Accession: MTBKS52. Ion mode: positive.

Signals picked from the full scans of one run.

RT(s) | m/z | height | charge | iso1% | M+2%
286 | 158.963 | 9.1e1 | - | - | -
288 | 577.115 | 1.4e2 | - | - | -
291 | 801.161 | 3.5e3 | 1 | 40 | 15
291 | 975.177 | 3.0e2 | - | - | -
291 | 741.144 | 1.8e3 | 1 | 36 | 12
291 | 478.103 | 1.6e3 | 1 | 35 | -
291 | 459.100 | 5.0e2 | 1 | 28 | 7
291 | 975.166 | 3.1e2 | - | - | -
291 | 480.122 | 8.8e1 | - | - | -
292 | 565.116 | 8.6e2 | 1 | 31 | -
292 | 493.103 | 7.2e2 | 1 | 26 | -
292 | 331.065 | 6.6e2 | - | - | -
292 | 332.073 | 1.4e2 | - | - | -
293 | 771.150 | 6.8e3 | 1 | 36 | 11
294 | 655.141 | 6.7e2 | 1 | 35 | 7
294 | 360.210 | 5.3e2 | 1 | 28 | -
294 | 347.060 | 2.0e2 | - | - | -
294 | 509.095 | 1.2e2 | - | - | -
294 | 364.209 | 1.2e2 | - | - | -
295 | 385.107 | 9.4e1 | - | - | -
297 | 515.120 | 1.1e3 | 1 | 29 | 7
297 | 677.156 | 2.0e2 | - | - | -
298 | 567.131 | 1.2e2 | - | - | -
298 | 579.133 | 9.2e1 | - | - | -
299 | 182.189 | 8.8e1 | - | - | -
300 | 595.123 | 1.1e3 | 1 | 33 | 9
301 | 360.213 | 2.0e2 | - | - | -
302 | 639.145 | 8.7e2 | 1 | 33 | 10
302 | 569.276 | 1.1e2 | 2 | 60 | -
303 | 609.139 | 2.9e2 | 1 | 36 | -
303 | 655.143 | 2.1e2 | 1 | 31 | -
305 | 509.098 | 1.4e2 | 1 | 31 | -
306 | 577.114 | 1.3e3 | 1 | 33 | -
306 | 347.060 | 1.6e2 | - | - | -
307 | 625.130 | 8.6e2 | 1 | 30 | 8
307 | 755.108 | 8.1e2 | 1 | 35 | -
307 | 741.145 | 2.9e2 | 1 | 43 | -
308 | 595.123 | 3.1e2 | - | - | -
308 | 569.150 | 1.8e2 | - | - | -
308 | 725.099 | 1.0e2 | 1 | 41 | -
309 | 771.155 | 2.6e2 | 1 | 45 | 15
309 | 158.963 | 1.0e2 | - | - | -
312 | 477.253 | 1.9e2 | - | - | -
312 | 297.209 | 1.3e2 | - | - | -
312 | 315.221 | 1.2e2 | - | - | -
313 | 357.115 | 8.4e1 | - | - | -
316 | 859.123 | 1.8e2 | 1 | 60 | -
318 | 494.095 | 2.2e3 | - | - | -
318 | 985.177 | 2.0e3 | 1 | 48 | 16
318 | 495.110 | 7.1e2 | - | - | -
318 | 492.100 | 1.6e2 | - | - | -
318 | 331.068 | 1.2e2 | - | - | -
318 | 588.036 | 9.1e1 | - | - | -
318 | 1039.094 | 1.3e2 | 1 | 43 | -
319 | 463.093 | 9.8e2 | 1 | 24 | 7
319 | 955.178 | 1.1e2 | - | - | -
320 | 214.175 | 2.7e2 | - | - | -
320 | 845.144 | 1.3e2 | 1 | 56 | -
320 | 515.113 | 1.1e2 | - | - | -
321 | 191.140 | 1.1e2 | - | - | -
321 | 133.103 | 9.3e1 | - | - | -
328 | 659.151 | 1.4e2 | - | - | -
329 | 711.135 | 9.9e1 | - | - | -
329 | 741.146 | 3.1e2 | 1 | 45 | -
330 | 744.153 | 1.2e2 | - | - | -
330 | 831.164 | 7.5e2 | - | - | -
330 | 833.165 | 1.1e2 | - | - | -
331 | 493.101 | 8.9e2 | 1 | 29 | -
331 | 331.068 | 1.0e2 | - | - | -
331 | 759.153 | 2.8e2 | 1 | 44 | 32
332 | 719.163 | 4.7e3 | 1 | 34 | 11
332 | 515.118 | 1.4e3 | 1 | 34 | -
332 | 754.197 | 6.6e2 | 1 | 37 | -
332 | 759.148 | 3.6e2 | 1 | 35 | 25
332 | 1455.304 | 1.6e2 | - | - | -
332 | 714.147 | 1.4e2 | - | - | -
332 | 689.156 | 1.2e3 | 1 | 36 | 10
334 | 801.163 | 3.4e2 | 1 | 41 | -
334 | 715.136 | 1.4e2 | - | - | -
338 | 659.146 | 2.3e2 | 1 | 36 | -
340 | 801.159 | 5.2e2 | 1 | 42 | -
342 | 567.132 | 9.3e1 | - | - | -
343 | 689.156 | 1.6e3 | 1 | 36 | 11
343 | 579.094 | 9.8e2 | 1 | 28 | -
345 | 771.150 | 1.9e2 | 1 | 47 | -
347 | 411.015 | 1.5e2 | 1 | 23 | -
354 | 775.147 | 5.0e2 | 1 | 44 | -
354 | 329.969 | 1.6e2 | - | - | -
354 | 477.203 | 1.2e2 | - | - | -
354 | 139.041 | 9.9e1 | - | - | -
354 | 237.950 | 8.8e1 | - | - | -
355 | 831.163 | 9.1e1 | - | - | -
359 | 745.142 | 2.2e2 | 1 | 44 | -
359 | 805.152 | 1.1e2 | 1 | 41 | -
361 | 158.962 | 1.1e2 | - | - | -
362 | 631.117 | 8.7e1 | - | - | -
363 | 699.139 | 2.7e2 | - | - | -
363 | 469.083 | 1.0e2 | - | - | -
363 | 699.144 | 2.3e2 | - | - | -
364 | 775.148 | 6.9e2 | 1 | 38 | 14
